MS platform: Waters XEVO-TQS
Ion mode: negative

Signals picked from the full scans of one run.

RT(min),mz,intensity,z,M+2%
7.44,133.237,1.3e7,-,-
7.99,255.293,1.0e8,-,-
7.99,255.165,9.6e7,-,-
7.99,255.357,9.6e7,-,-
7.99,255.229,9.4e7,-,-
7.99,255.101,9.4e7,-,-
7.99,255.037,9.2e7,-,-
7.99,255.421,8.8e7,-,-
7.99,255.485,8.4e7,-,-
7.99,254.845,8.2e7,-,-
7.99,254.909,8.0e7,-,-
7.99,254.973,8.0e7,-,-
7.99,255.549,6.6e7,-,-
7.99,254.781,6.4e7,-,-
7.99,255.614,5.0e7,-,-
7.99,254.717,4.9e7,-,-
7.99,255.678,2.9e7,-,-
7.99,255.742,2.6e7,-,-
7.99,256.318,2.3e7,-,-
7.99,255.998,2.2e7,-,-
7.99,256.254,2.2e7,-,-
7.99,255.934,2.2e7,-,-
7.99,255.870,2.2e7,-,-
7.99,256.190,2.1e7,-,-
7.99,256.062,2.0e7,-,-
7.99,256.382,2.0e7,-,-
7.99,256.126,1.9e7,-,-
7.99,256.574,1.4e7,-,-
8.05,281.163,2.0e7,-,-
8.05,281.099,1.9e7,-,-
8.05,280.971,1.8e7,-,-
8.09,281.035,1.6e7,-,-
8.09,280.843,1.5e7,-,-
8.12,403.334,2.3e7,-,-
8.12,403.206,2.0e7,-,-
8.12,403.142,1.9e7,-,-
8.12,402.885,1.9e7,-,-
8.12,403.077,1.7e7,-,-
8.12,403.526,1.7e7,-,-
8.12,403.462,1.7e7,-,-
8.12,403.398,1.6e7,-,-
8.12,403.590,1.5e7,-,-
8.12,403.013,1.5e7,-,-
8.12,403.270,1.5e7,-,-
8.12,402.949,1.5e7,-,-
8.12,403.654,1.5e7,-,-
8.12,403.718,1.5e7,-,-
8.12,402.821,1.3e7,-,-
8.22,178.770,5.8e7,-,-
8.22,178.642,5.0e7,-,-
8.22,178.578,4.8e7,-,-
8.22,180.947,3.0e7,-,-
8.22,180.627,2.9e7,-,-
8.22,181.139,2.7e7,-,-
8.22,248.186,1.8e7,-,-
8.22,133.173,1.6e7,-,-
8.22,179.410,1.3e7,-,-
8.26,169.036,6.6e7,-,-
8.26,475.364,6.3e7,-,-
8.26,168.780,5.8e7,-,-
8.26,178.834,5.7e7,-,-
8.26,178.898,5.6e7,-,-
8.26,475.236,5.5e7,-,-
8.26,178.706,5.5e7,-,-
8.26,475.428,5.5e7,-,-
8.26,475.492,5.5e7,-,-
8.26,168.652,5.5e7,-,-
8.26,475.812,5.5e7,-,-
8.26,168.588,5.4e7,-,-
8.26,475.748,5.4e7,-,-
8.26,475.556,5.4e7,-,-
8.26,475.300,5.4e7,-,-
8.26,475.876,5.3e7,-,-
8.26,475.108,5.3e7,-,-
8.26,475.684,5.2e7,-,-
8.26,179.090,5.2e7,-,-
8.26,179.026,5.2e7,-,-
8.26,521.847,5.1e7,-,-
8.26,475.620,5.0e7,-,-
8.26,521.783,4.9e7,-,-
8.26,521.911,4.9e7,-,-
8.26,475.044,4.9e7,-,-
8.26,474.980,4.8e7,-,-
8.26,475.172,4.8e7,-,-
8.26,179.154,4.7e7,-,-
8.26,474.916,4.6e7,-,-
8.26,179.218,4.5e7,-,-
8.26,475.940,4.4e7,-,-
8.26,178.514,4.3e7,-,-
8.26,476.004,4.3e7,-,-
8.26,178.450,4.2e7,-,-
8.26,474.852,3.7e7,-,-
8.26,476.068,3.4e7,-,-
8.26,180.755,3.4e7,-,-
8.26,181.011,3.2e7,-,-
8.26,179.282,3.2e7,-,-
8.26,180.883,3.1e7,-,-
8.26,180.563,3.0e7,-,-
8.26,180.691,3.0e7,-,-
8.26,181.075,2.9e7,-,-
8.26,180.499,2.7e7,-,-
8.26,520.758,2.6e7,-,-
8.26,476.260,2.5e7,-,-
8.26,476.325,2.5e7,-,-
8.26,474.788,2.4e7,-,-
8.26,522.487,2.4e7,-,-
8.26,476.196,2.3e7,-,-
8.26,476.389,2.2e7,-,-
8.26,476.132,2.1e7,-,-
8.26,181.267,2.1e7,-,-
8.26,476.517,2.0e7,-,-
8.26,476.645,2.0e7,-,-
8.26,179.346,2.0e7,-,-
8.26,180.435,2.0e7,-,-
8.26,476.581,1.9e7,-,-
8.26,248.057,1.9e7,-,-
8.26,476.453,1.9e7,-,-
8.26,247.865,1.9e7,-,-
8.26,247.993,1.7e7,-,-
8.26,476.773,1.7e7,-,-
8.26,248.121,1.6e7,-,-
8.26,180.371,1.6e7,-,-
8.26,476.709,1.5e7,-,-
8.26,476.837,1.4e7,-,-
8.26,225.005,1.4e7,-,-
8.26,181.331,1.3e7,-,-
8.26,224.620,1.3e7,-,-
8.29,521.142,6.7e7,-,-
8.29,521.078,6.5e7,-,-
8.29,521.462,6.4e7,-,-
8.29,521.334,6.3e7,-,-
8.29,521.206,6.3e7,-,-
8.29,521.526,6.2e7,-,-
8.29,521.398,6.2e7,-,-
8.29,521.270,6.1e7,-,-
8.29,521.014,5.8e7,-,-
8.29,520.886,5.6e7,-,-
8.29,520.950,5.4e7,-,-
8.29,521.590,5.4e7,-,-
8.29,178.962,5.2e7,-,-
8.29,521.654,4.9e7,-,-
8.29,521.719,4.5e7,-,-
8.29,520.822,4.1e7,-,-
8.29,521.975,3.9e7,-,-
8.29,522.103,3.7e7,-,-
8.29,522.039,3.4e7,-,-
8.29,522.295,3.2e7,-,-
8.29,522.167,2.5e7,-,-
8.29,522.359,2.3e7,-,-
8.29,522.231,2.2e7,-,-
8.29,247.609,1.9e7,-,-
8.29,247.929,1.8e7,-,-
8.29,247.545,1.8e7,-,-
8.29,247.417,1.6e7,-,-
8.29,474.724,1.3e7,-,-
8.29,212.838,1.3e7,-,-
8.33,247.481,1.8e7,-,-
8.33,247.353,1.4e7,-,-
8.46,283.084,1.3e8,-,-
8.46,283.212,1.3e8,-,-
8.46,283.340,1.3e8,-,-
8.46,283.276,1.3e8,-,-
8.46,283.148,1.3e8,-,-
8.46,283.404,1.3e8,-,-
8.46,283.020,1.3e8,-,-
8.46,282.956,1.3e8,-,-
8.46,282.892,1.3e8,-,-
8.46,283.468,1.3e8,-,-
8.46,282.828,1.3e8,-,-
8.46,283.532,1.1e8,-,-
8.46,282.764,1.0e8,-,-
8.46,283.596,9.5e7,-,-
8.46,459.165,6.9e7,-,-
8.46,459.294,5.7e7,-,-
8.46,282.700,5.5e7,-,-
8.46,460.574,2.0e7,-,-
8.46,134.326,1.3e7,-,-
8.50,459.230,6.9e7,-,-
8.50,283.724,6.9e7,-,-
8.50,283.660,6.9e7,-,-
8.50,459.101,6.6e7,-,-
8.50,459.358,6.5e7,-,-
8.50,459.550,6.3e7,-,-
8.50,459.422,6.3e7,-,-
8.50,459.486,6.1e7,-,-
8.50,458.973,5.9e7,-,-
8.50,459.037,5.8e7,-,-
8.50,458.909,5.6e7,-,-
8.50,283.788,5.1e7,-,-
8.50,458.845,5.1e7,-,-
8.50,459.806,5.0e7,-,-
8.50,459.934,4.8e7,-,-
8.50,459.870,4.8e7,-,-
8.50,459.614,4.7e7,-,-
8.50,459.678,4.6e7,-,-
8.50,459.998,4.2e7,-,-
8.50,458.781,4.0e7,-,-
8.50,158.085,3.8e7,-,-
8.50,157.765,3.6e7,-,-
8.50,460.062,3.0e7,-,-
8.50,460.254,2.8e7,-,-
8.50,458.717,2.7e7,-,-
8.50,460.382,2.7e7,-,-
8.50,460.126,2.6e7,-,-
8.50,460.446,2.6e7,-,-
8.50,460.190,2.5e7,-,-
8.50,132.853,2.5e7,-,-
8.50,460.318,2.4e7,-,-
8.50,460.638,2.3e7,-,-
8.50,247.801,2.1e7,-,-
8.50,460.510,2.1e7,-,-
8.50,460.702,2.0e7,-,-
8.50,351.598,1.9e7,-,-
8.50,460.830,1.9e7,-,-
8.50,248.250,1.7e7,-,-
8.50,224.684,1.4e7,-,-
8.50,136.824,1.4e7,-,-
8.50,224.813,1.4e7,-,-
8.50,225.069,1.3e7,-,-
8.50,226.542,1.2e7,-,-
8.53,169.228,5.6e7,-,-
8.53,155.908,4.4e7,-,-
8.53,156.036,4.4e7,-,-
8.53,459.742,4.4e7,-,-
8.53,155.588,4.0e7,-,-
8.53,157.957,3.6e7,-,-
8.53,156.164,3.6e7,-,-
8.53,156.100,3.6e7,-,-
8.53,157.893,3.5e7,-,-
8.53,155.459,3.4e7,-,-
8.53,157.573,3.4e7,-,-
8.53,158.021,3.2e7,-,-
8.53,158.149,3.2e7,-,-
8.53,157.509,3.1e7,-,-
8.53,181.203,2.7e7,-,-
8.53,168.460,2.7e7,-,-
8.53,247.737,2.2e7,-,-
8.53,133.109,2.1e7,-,-
8.53,133.173,2.1e7,-,-
8.53,135.223,2.1e7,-,-
8.53,310.554,2.1e7,-,-
8.53,179.346,2.1e7,-,-
8.53,247.673,2.0e7,-,-
8.53,460.766,1.8e7,-,-
8.53,133.237,1.5e7,-,-
8.53,310.490,1.5e7,-,-
8.53,224.877,1.4e7,-,-
8.53,136.568,1.3e7,-,-
8.53,168.395,1.2e7,-,-
8.56,178.386,3.4e7,-,-
8.56,157.829,3.1e7,-,-
8.56,458.077,2.9e7,-,-
8.56,458.589,2.8e7,-,-
8.56,458.141,2.7e7,-,-
8.56,458.461,2.5e7,-,-
8.56,458.205,2.4e7,-,-
8.56,458.269,2.4e7,-,-
8.56,458.013,2.4e7,-,-
8.56,458.525,2.3e7,-,-
8.56,458.333,2.1e7,-,-
8.56,458.653,2.1e7,-,-
8.56,457.949,2.1e7,-,-
8.56,457.885,1.9e7,-,-
8.56,460.894,1.5e7,-,-
8.56,135.287,1.5e7,-,-
8.56,224.941,1.4e7,-,-
8.56,256.126,1.4e7,-,-
8.56,136.760,1.3e7,-,-
8.60,155.716,4.0e7,-,-
8.60,155.524,3.9e7,-,-
8.60,136.375,3.7e7,-,-
8.60,62.277,3.6e7,-,-
8.60,180.819,3.2e7,-,-
8.60,156.228,3.1e7,-,-
8.60,158.213,2.8e7,-,-
8.60,136.439,2.4e7,-,-
8.60,157.381,2.2e7,-,-
8.60,62.341,2.1e7,-,-
8.60,136.504,1.8e7,-,-
8.60,832.545,1.8e7,-,-
8.60,178.321,1.6e7,-,-
8.60,146.878,1.4e7,-,-
8.60,147.262,1.4e7,-,-
8.60,256.190,1.3e7,-,-
8.60,159.686,1.2e7,-,-
8.63,155.844,4.1e7,-,-
8.63,155.972,4.0e7,-,-
8.63,155.652,3.7e7,-,-
8.63,832.288,2.0e7,-,-
8.63,146.942,1.5e7,-,-
8.63,324.513,1.4e7,-,-
8.63,146.814,1.4e7,-,-
8.63,147.198,1.4e7,-,-
8.63,147.070,1.4e7,-,-
8.63,146.622,1.4e7,-,-
8.63,832.801,1.4e7,-,-
8.63,137.080,1.3e7,-,-
8.63,224.556,1.3e7,-,-
8.63,257.599,1.2e7,-,-
8.63,225.133,1.2e7,-,-
8.67,832.353,1.8e7,-,-
8.73,296.659,1.9e7,-,-
8.77,255.934,1.7e7,-,-
8.77,257.855,1.3e7,-,-
8.80,296.595,1.3e7,-,-
8.84,338.664,3.2e7,-,-
8.87,135.415,1.7e7,-,-
8.87,341.033,1.4e7,-,-
8.90,325.409,1.2e8,-,-
8.90,325.601,1.1e8,-,-
8.90,311.450,9.7e7,-,-
8.90,311.579,8.8e7,-,-
8.90,339.048,8.5e7,-,-
8.90,339.176,7.8e7,-,-
8.90,325.730,7.6e7,-,-
8.90,339.304,7.2e7,-,-
8.90,311.707,6.7e7,-,-
8.90,61.701,6.5e7,-,-
8.90,168.972,6.4e7,-,-
8.90,62.021,6.2e7,-,-
8.90,62.149,6.1e7,-,-
8.90,136.247,5.8e7,-,-
8.90,135.799,5.6e7,-,-
8.90,169.292,5.3e7,-,-
8.90,62.213,5.0e7,-,-
8.90,136.311,5.0e7,-,-
8.90,311.771,5.0e7,-,-
8.90,325.858,4.7e7,-,-
8.90,62.277,4.1e7,-,-
8.90,297.299,3.9e7,-,-
8.90,326.242,3.5e7,-,-
8.90,135.479,3.5e7,-,-
8.90,169.420,3.2e7,-,-
8.90,157.637,3.2e7,-,-
8.90,157.701,3.1e7,-,-
8.90,326.370,3.1e7,-,-
8.90,326.434,2.8e7,-,-
8.90,157.445,2.7e7,-,-
8.90,155.395,2.6e7,-,-
8.90,312.283,2.6e7,-,-
8.90,136.439,2.5e7,-,-
8.90,312.795,2.5e7,-,-
8.90,326.754,2.2e7,-,-
8.90,326.690,2.2e7,-,-
8.90,340.008,2.0e7,-,-
8.90,155.331,2.0e7,-,-
8.90,312.859,2.0e7,-,-
8.90,340.521,1.9e7,-,-
8.90,312.923,1.9e7,-,-
8.90,158.277,1.8e7,-,-
8.90,340.649,1.8e7,-,-
8.90,326.882,1.8e7,-,-
8.90,313.115,1.8e7,-,-
8.90,313.243,1.8e7,-,-
8.90,832.032,1.7e7,-,-
8.90,340.585,1.7e7,-,-
8.90,313.371,1.6e7,-,-
8.90,135.287,1.6e7,-,-
8.90,340.457,1.6e7,-,-
8.90,147.006,1.6e7,-,-
8.90,179.346,1.6e7,-,-
8.90,147.134,1.4e7,-,-
8.90,691.379,1.4e7,-,-
8.90,832.737,1.4e7,-,-
8.90,313.564,1.3e7,-,-
8.90,692.276,1.3e7,-,-
8.94,324.961,1.3e8,-,-
8.94,324.897,1.3e8,-,-
8.94,325.281,1.3e8,-,-
8.94,311.194,1.2e8,-,-
8.94,310.874,1.2e8,-,-
8.94,311.258,1.2e8,-,-
8.94,311.002,1.2e8,-,-
8.94,311.322,1.2e8,-,-
8.94,310.810,1.1e8,-,-
8.94,311.386,1.0e8,-,-
8.94,311.515,9.1e7,-,-
8.94,338.920,8.4e7,-,-
8.94,311.643,8.1e7,-,-
8.94,339.240,8.1e7,-,-
8.94,61.893,7.5e7,-,-
8.94,61.765,6.9e7,-,-
8.94,61.829,6.7e7,-,-
8.94,61.957,6.7e7,-,-
8.94,339.560,6.5e7,-,-
8.94,135.991,6.4e7,-,-
8.94,62.085,6.4e7,-,-
8.94,339.496,6.2e7,-,-
8.94,339.624,6.1e7,-,-
8.94,168.844,6.1e7,-,-
8.94,324.641,5.9e7,-,-
8.94,61.637,5.6e7,-,-
8.94,135.671,5.5e7,-,-
8.94,136.183,5.5e7,-,-
8.94,339.688,5.4e7,-,-
8.94,61.573,5.0e7,-,-
8.94,339.752,4.4e7,-,-
8.94,297.171,4.3e7,-,-
8.94,61.509,4.2e7,-,-
8.94,168.524,4.2e7,-,-
